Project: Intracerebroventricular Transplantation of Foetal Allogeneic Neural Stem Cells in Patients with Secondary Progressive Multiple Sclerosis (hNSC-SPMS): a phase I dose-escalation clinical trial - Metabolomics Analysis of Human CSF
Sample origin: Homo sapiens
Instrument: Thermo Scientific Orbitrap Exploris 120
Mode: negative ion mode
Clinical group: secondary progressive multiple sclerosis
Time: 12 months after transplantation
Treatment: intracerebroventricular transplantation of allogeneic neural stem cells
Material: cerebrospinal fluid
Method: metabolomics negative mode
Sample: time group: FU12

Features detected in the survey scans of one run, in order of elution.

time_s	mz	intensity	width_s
152	670.1210	1.4e5	3
152	256.2364	1.4e5	6
152	392.3174	1.1e5	5
152	156.9123	8.0e4	5
152	347.2439	1.0e6	1
152	659.0813	8.0e5	1
152	662.0560	5.4e5	1
152	716.9959	2.8e5	1
152	595.1019	2.2e5	2
152	509.0101	1.5e5	1
152	579.0683	1.2e5	2
152	227.2017	1.0e5	4
152	520.3934	9.4e4	2
152	597.0986	8.8e4	2
153	575.0702	1.2e6	1
153	557.0595	9.1e5	1
153	567.0884	6.1e5	1
153	602.0891	3.6e5	1
153	603.0890	2.6e5	1
153	761.3281	1.8e5	1
153	256.8463	9.7e4	5
153	160.9373	9.5e4	2
153	261.9846	6.7e4	2
153	213.1860	9.0e5	2
153	543.4815	3.3e5	1
153	575.1747	2.4e5	1
153	118.0159	9.5e4	4
153	659.0271	3.9e5	2
153	71.0139	9.1e4	4
153	309.0836	8.7e4	1
154	510.0598	8.3e5	1
154	487.0340	5.0e5	1
154	785.0538	3.3e5	1
154	226.0072	3.3e5	1
154	652.0865	2.9e5	1
154	676.1077	2.4e5	1
154	101.0244	1.6e5	5
154	377.2994	1.3e5	4
154	92.9280	1.2e5	6
154	789.0496	8.8e4	2
154	227.0045	2.3e5	1
154	732.0670	2.0e5	2
154	593.0790	1.4e6	1
154	553.1091	9.7e5	1
154	126.9050	6.3e5	21
154	377.0037	4.2e5	1
154	725.0868	1.4e6	1
154	285.0652	8.5e5	2
154	226.0616	6.9e5	2
154	150.0091	6.7e5	2
154	136.8632	6.0e5	8
154	545.0622	4.9e5	1
154	593.3733	4.0e5	3
154	433.0664	3.6e5	1
154	275.0543	3.4e5	11
154	99.9258	3.3e5	2
154	119.9470	3.2e5	1
154	617.4820	2.8e5	2
154	405.3042	1.7e5	3
155	321.0628	8.7e5	1
155	300.0259	8.0e5	2
155	91.0211	6.8e5	2
155	359.0475	5.9e5	2
155	74.9908	5.4e5	2
155	211.0465	5.3e5	1
155	299.0988	4.5e5	1
155	374.0446	3.6e5	3
155	669.1206	3.1e5	2
155	701.5943	2.6e5	3
155	135.8948	2.5e5	2
155	143.9914	2.5e5	2
155	585.5288	2.3e5	2
155	933.1291	1.7e5	6
155	227.0218	8.7e5	2
155	805.1040	4.9e5	2
155	74.9900	4.1e5	2
155	156.9446	3.4e5	2
155	103.0401	2.0e5	4
155	611.3292	1.9e5	4
155	612.3860	1.8e5	2
155	701.5399	1.9e5	2
155	613.5594	1.8e5	3
155	869.1657	1.2e6	2
155	871.1634	1.2e6	2
155	870.1663	1.2e6	2
155	895.1545	8.8e5	7
155	676.1080	8.6e5	1
155	543.4815	6.6e5	1
155	595.1018	6.5e5	1
155	515.4316	6.1e5	1
155	297.2436	5.4e5	2
155	896.1848	5.0e5	2
155	587.3391	4.8e5	3
155	929.1328	4.2e5	8
155	931.1310	4.1e5	7
155	441.2630	3.7e5	1
155	898.1839	3.2e5	1
155	536.3809	2.3e5	2
155	677.4491	1.9e5	3
156	893.1560	1.2e6	6
156	445.2392	9.1e5	2
156	255.2330	6.6e5	11
156	611.3835	2.5e5	1
156	779.5720	2.2e5	1
156	236.0963	2.0e5	3
156	647.1276	2.0e5	2
156	163.0401	1.8e5	2
156	702.5966	1.7e5	2
156	520.3929	1.6e5	2
156	417.3406	5.7e5	11
156	166.9937	2.2e5	5
156	277.1844	1.3e5	2
156	275.0365	1.1e5	2
156	461.3486	1.1e5	2
156	521.1008	8.5e4	2
156	391.3150	9.7e5	12
156	930.1330	3.1e5	6
156	425.0709	2.4e5	8
156	168.9894	9.9e4	5
156	201.9575	8.2e4	1
157	387.0607	3.8e5	1
157	645.1305	2.2e5	2
157	306.2011	2.0e5	3
157	351.2028	1.9e5	2
157	943.1845	1.8e5	3
157	301.0232	1.7e5	1
157	669.1750	1.6e5	2
157	709.0557	1.3e5	2
157	256.8463	9.2e4	5
157	194.9059	8.5e4	2
157	526.2029	7.9e4	1
157	445.0848	1.3e6	1
157	513.0877	8.1e5	1
157	537.1322	5.1e5	1
157	519.1036	3.6e5	3
157	477.1109	3.0e5	1
157	720.1497	1.4e5	5
157	785.0538	9.3e4	2
157	367.2152	7.9e4	2
157	459.3325	7.7e4	2
157	647.1098	1.3e6	1
157	573.0909	1.2e6	3
157	357.0138	6.1e5	2
157	600.1099	4.6e5	1
157	617.1050	3.5e5	2
157	655.4218	3.5e5	1
157	674.1284	3.4e5	1
157	723.1079	1.8e5	1
157	535.0983	1.5e5	2
157	676.1261	1.4e5	1
157	672.0450	1.3e5	1
157	787.0517	1.2e5	2
157	609.1537	1.0e5	2
157	660.0272	1.0e5	2
157	372.0647	1.1e6	1
157	373.0627	6.9e5	1
157	389.0765	5.5e5	1
157	167.0201	2.6e5	1
157	618.1017	2.5e5	2
157	93.0206	1.4e5	2
158	277.2174	1.5e5	1
158	357.0501	1.2e5	2
158	318.9800	1.1e5	1
158	655.0504	7.4e4	2
158	173.0819	7.1e4	2
158	616.1047	7.4e5	2
158	671.0447	1.7e5	2
158	789.1445	7.5e5	4
158	449.0435	5.8e5	2
158	391.0195	5.8e5	2
158	595.1016	4.9e5	2
158	671.2678	4.8e5	1
158	676.1081	3.8e5	2
158	613.0759	3.5e5	1
158	553.1091	3.4e5	2
158	753.2261	3.3e5	1
158	791.1425	3.3e5	4
158	752.1061	3.0e5	1
158	649.0527	2.8e5	2
158	673.0977	2.6e5	2
158	681.2966	2.4e5	1
158	467.1234	2.3e5	1
158	897.1535	2.3e5	6
158	377.0037	1.9e5	2
158	327.2331	1.5e5	1
158	433.0119	1.5e5	2
158	509.0645	1.2e5	2
158	731.0475	9.8e4	2
158	467.0524	9.1e4	1
158	673.0792	7.8e4	1
158	527.0564	7.7e4	2
158	266.1513	6.9e4	2
158	376.2974	7.8e5	12
158	803.1064	4.5e5	7
158	811.1311	1.0e5	4
158	121.0156	7.1e4	2
159	537.1142	2.0e5	1
159	790.1451	5.0e5	5
159	569.4970	2.4e5	1
159	749.1334	1.6e5	6
159	125.8991	1.4e5	4
159	934.1285	9.5e4	4
159	321.2048	7.6e4	1
159	146.0346	7.3e4	4
159	647.1098	1.1e6	1
159	894.1565	9.2e5	8
159	861.0747	5.2e5	4
159	674.1284	3.5e5	1
159	819.1361	1.6e5	2
159	820.1371	1.5e5	1
159	298.0512	1.3e5	2
159	315.0579	2.7e5	2
159	635.0547	8.9e4	2
159	387.2752	8.8e4	2
159	147.9466	7.1e4	4
159	611.1327	6.9e4	1
160	537.1321	7.1e5	1
160	786.1097	1.1e5	5
160	194.9058	1.1e5	3
160	725.0871	1.2e6	1
160	375.2754	5.0e5	1
160	65.0145	4.6e5	5
160	752.1058	2.4e5	2
160	807.0460	1.3e5	3
160	730.0836	1.2e5	2
160	261.9846	7.2e4	4
160	513.0877	4.9e5	1
160	477.1111	2.3e5	1
160	351.2306	1.8e5	1
161	789.0345	4.2e5	1
161	463.3278	1.9e5	1
161	659.0270	8.6e5	2
161	89.0244	8.3e5	2
161	299.0809	7.1e5	2
161	281.0702	6.8e5	1
161	221.1215	5.0e5	12
161	127.0013	4.9e5	1
161	753.1043	3.5e5	2
161	103.0401	3.5e5	1
161	786.0539	3.3e5	2
161	825.1425	2.8e5	2
161	180.0336	2.6e5	2
161	749.0768	2.6e5	1
161	149.0608	2.5e5	2
161	87.0088	2.3e5	18
161	161.9136	2.0e5	2
161	375.0423	1.7e5	3
161	241.2173	1.7e5	3
161	93.0207	1.7e5	3
161	240.0772	1.6e5	2
161	171.1027	1.5e5	1
161	534.3544	1.5e5	2
161	293.1793	1.5e5	5
161	156.0014	1.5e5	1
161	383.1566	1.5e5	2
161	146.9660	1.4e5	3
161	156.9909	1.3e5	2
161	126.9359	1.2e5	6
161	713.0711	1.2e5	1
161	135.0425	1.1e5	2
161	173.0456	1.1e5	4
161	365.0881	1.0e5	2
161	469.2927	9.9e4	4
161	283.0672	9.9e4	2
161	539.3260	9.9e4	4
161	255.0878	9.5e4	4
161	136.9912	9.4e4	2
161	133.9918	9.3e4	4
161	215.0328	9.2e4	2
161	114.0197	9.2e4	2
161	374.1168	1.1e6	2
161	391.3060	1.1e6	11
161	325.1844	1.0e6	22
161	227.2017	8.4e5	2
161	521.1372	5.9e5	2
161	297.1531	5.5e5	7
161	315.0930	5.2e5	2
161	593.1769	5.0e5	1
161	317.0370	4.9e5	1
161	283.2643	4.7e5	5
161	143.9915	4.4e5	1
161	275.0544	4.4e5	2
161	88.0040	4.1e5	2
161	785.0538	4.0e5	2
161	119.9470	4.0e5	1
161	787.0510	3.5e5	2
161	130.9573	3.5e5	2
161	465.3073	3.4e5	2
161	94.9807	2.7e5	2
161	125.9003	2.6e5	12
161	469.2833	2.4e5	2
161	163.0400	2.4e5	1
161	165.0193	2.3e5	2
161	128.0353	2.2e5	2
161	611.3836	2.2e5	2
161	449.0979	2.1e5	2
161	101.0244	2.1e5	3
161	172.9580	2.1e5	2
161	365.1641	2.0e5	2
161	134.0472	1.9e5	1
161	156.9123	1.8e5	3
161	179.0561	1.7e5	2
161	285.0832	1.7e5	2
161	277.0515	1.7e5	2
161	410.9955	1.7e5	1
161	121.0295	1.6e5	2
161	377.2903	1.6e5	9
161	467.1234	1.5e5	3
161	174.8871	1.5e5	4
161	655.0689	1.3e5	2
161	112.9993	1.3e5	2
161	221.0669	1.3e5	2
161	433.0419	1.3e5	1
161	198.9316	1.3e5	4
161	157.1234	1.2e5	3
161	405.3045	1.1e5	1
161	579.1609	1.1e5	1
161	656.0688	1.0e5	2
161	84.9512	9.9e4	6
161	223.0823	9.6e4	2
161	179.0350	9.5e4	7
161	309.2047	9.3e4	1
161	269.2486	8.2e4	3
161	361.2781	8.1e4	3
161	677.4495	7.8e4	2
161	731.0665	8.9e5	2
161	702.5966	1.7e5	2
161	92.9280	1.7e5	3
161	403.2888	1.7e5	2
161	103.0037	1.6e5	2
161	171.1391	1.5e5	2
161	71.0139	1.4e5	2
161	594.3756	1.4e5	3
161	392.3174	1.3e5	7
161	611.3293	1.3e5	3
161	669.1207	1.3e5	2
161	408.2690	1.0e5	2
161	509.2611	8.5e4	2
161	131.0350	7.7e4	3
161	474.3880	7.5e4	8
162	367.2618	1.3e6	11
162	129.0557	1.7e5	2
162	527.2535	1.5e5	2
162	349.0551	1.4e5	9
162	340.2032	1.3e5	6
162	535.4127	1.3e5	4
162	201.9575	1.1e5	8
162	884.1113	1.1e5	3
162	613.5597	1.1e5	4
162	157.0870	1.0e5	4
162	403.3247	9.5e4	6
162	83.0251	8.5e4	2
162	821.1166	1.2e6	3
162	300.0257	1.0e6	1
162	857.0930	8.4e5	3
162	126.9050	6.7e5	6
162	431.0871	6.3e5	1
162	136.8632	4.7e5	11
162	463.0589	3.8e5	1
162	524.1117	3.1e5	2
162	167.0201	2.9e5	2
162	587.1068	2.8e5	1
162	525.2012	1.7e5	5
162	589.0856	1.5e5	1
162	432.0323	1.3e5	2
162	358.1092	1.3e5	2
162	217.8540	1.2e5	7
162	886.1109	9.4e4	2
162	649.1066	7.8e4	3
162	302.0225	6.8e4	2
162	389.0765	5.1e5	2
163	789.0351	7.4e5	1
163	862.0889	1.2e5	2
163	114.9493	1.1e5	9
163	649.0891	9.5e4	2
163	717.1052	9.9e5	1
163	521.0828	8.3e5	2
163	431.0325	2.4e5	4
163	633.0578	1.6e5	2
163	581.0495	1.3e5	3
163	256.8463	1.2e5	5
163	171.1027	1.1e5	3
163	372.2940	1.1e5	8
163	584.0783	7.9e4	1
163	156.9909	6.9e4	2
163	521.1001	3.4e5	5
164	647.1275	2.8e5	5
164	331.1587	1.4e5	1
164	721.1467	1.2e5	5
164	403.3064	8.8e4	2
164	351.2307	4.5e5	1
164	441.2629	1.5e5	2
164	672.1490	1.3e5	4
164	160.9371	7.5e4	2
164	463.3278	7.1e5	2
164	701.5940	4.5e5	2
164	439.2832	4.3e5	1
164	635.4745	3.8e5	1
164	361.2594	3.0e5	2
164	353.2277	1.9e5	1
